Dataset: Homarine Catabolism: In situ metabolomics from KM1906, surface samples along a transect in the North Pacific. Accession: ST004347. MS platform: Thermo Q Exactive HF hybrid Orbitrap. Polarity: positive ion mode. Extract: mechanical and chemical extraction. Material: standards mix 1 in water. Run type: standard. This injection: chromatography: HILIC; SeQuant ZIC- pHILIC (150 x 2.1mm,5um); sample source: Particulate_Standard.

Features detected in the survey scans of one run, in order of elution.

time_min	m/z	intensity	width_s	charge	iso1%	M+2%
21.55	104.050	2.9e4	16	-	-	-
21.55	118.986	2.8e4	15	-	-	-
21.55	142.123	2.5e4	10	-	-	-
21.57	225.207	4.2e4	51	-	-	-
21.58	101.028	7.4e4	21	-	-	-
21.58	91.042	7.1e4	29	-	-	-
21.58	99.067	4.2e4	36	-	-	-
21.58	498.917	3.8e4	14	-	-	-
21.58	84.056	3.3e4	37	-	-	-
21.58	150.977	3.3e4	8	-	-	-
21.58	229.950	2.9e4	11	-	-	-
21.58	187.126	2.7e4	9	-	-	-
21.58	153.091	2.7e4	10	-	-	-
21.58	130.086	2.6e4	17	-	-	-
21.58	462.147	2.5e4	7	-	-	-
21.58	470.939	2.4e4	5	-	-	-
21.60	142.048	4.4e4	31	-	-	-
21.60	127.076	3.6e4	13	-	-	-
21.60	254.999	3.3e4	19	-	-	-
21.60	199.053	2.9e4	15	-	-	-
21.60	186.185	2.7e4	5	-	-	-
21.61	91.055	7.7e4	54	-	-	-
21.61	139.123	3.7e4	23	-	-	-
21.61	161.041	2.9e4	11	-	-	-
21.61	121.966	2.5e4	11	-	-	-
21.63	77.039	8.9e4	17	-	-	-
21.63	397.972	3.2e4	5	-	-	-
21.63	123.117	3.2e4	24	-	-	-
21.63	110.060	2.7e4	14	-	-	-
21.63	241.155	2.6e4	22	-	-	-
21.64	133.967	3.4e4	8	-	-	-
21.64	350.017	3.2e4	8	-	-	-
21.64	65.012	2.9e4	8	-	-	-
21.66	329.965	4.0e4	31	-	-	-
21.66	211.097	3.4e4	23	-	-	-
21.66	327.001	2.9e4	17	-	-	-
21.66	73.065	2.6e4	21	-	-	-
21.67	125.020	1.1e5	117	-	-	-
21.67	227.246	4.1e4	5	-	-	-
21.67	305.962	3.0e4	11	-	-	-
21.67	141.014	2.4e4	15	-	-	-
21.69	155.107	2.4e4	9	-	-	-
21.70	125.096	3.8e4	14	-	-	-
21.70	153.091	3.6e4	15	-	-	-
21.70	475.935	2.5e4	10	-	-	-
21.72	151.112	3.1e4	12	-	-	-
21.72	228.019	3.1e4	22	-	-	-
21.72	272.970	2.9e4	22	-	-	-
21.72	138.066	2.7e4	11	-	-	-
21.72	175.054	2.6e4	9	-	-	-
21.73	426.949	3.2e4	7	-	-	-
21.75	289.001	2.4e4	7	-	-	-
21.76	115.956	3.3e4	13	-	-	-
21.76	98.991	3.2e4	7	-	-	-
21.76	173.081	3.0e4	15	-	-	-
21.76	229.199	2.9e4	16	-	-	-
21.78	138.091	3.0e4	6	-	-	-
21.78	97.065	3.0e4	33	-	-	-
21.78	307.957	2.9e4	13	-	-	-
21.78	190.050	2.5e4	13	-	-	-
21.79	230.085	3.6e4	5	-	-	-
21.79	104.050	3.3e4	11	-	-	-
21.79	186.185	3.2e4	8	-	-	-
21.79	438.999	3.2e4	5	-	-	-
21.79	394.007	2.9e4	15	-	-	-
21.79	201.021	2.5e4	10	-	-	-
21.81	60.058	8.9e4	13	-	-	-
21.81	123.396	2.6e4	11	-	-	-
21.81	169.046	2.6e4	7	-	-	-
21.81	122.687	2.5e4	7	-	-	-
21.81	161.013	2.4e4	12	-	-	-
21.82	227.250	5.5e4	29	-	-	-
21.82	302.998	2.5e4	5	-	-	-
21.84	392.288	4.0e4	46	-	-	-
21.84	289.984	3.4e4	63	-	-	-
21.85	98.990	2.7e4	6	-	-	-
21.87	103.551	2.6e4	8	-	-	-
21.87	141.114	2.4e4	4	-	-	-
21.88	542.941	4.1e4	32	-	-	-
21.88	88.051	3.1e4	20	-	-	-
21.88	97.077	2.7e4	10	-	-	-
21.90	118.123	3.8e4	28	-	-	-
21.90	502.916	3.0e4	12	-	-	-
21.91	130.086	3.0e4	9	-	-	-
21.91	543.943	2.8e4	7	-	-	-
21.93	223.097	1.1e5	397	-	-	-
21.93	197.995	3.1e4	5	-	-	-
21.93	106.038	2.9e4	16	-	-	-
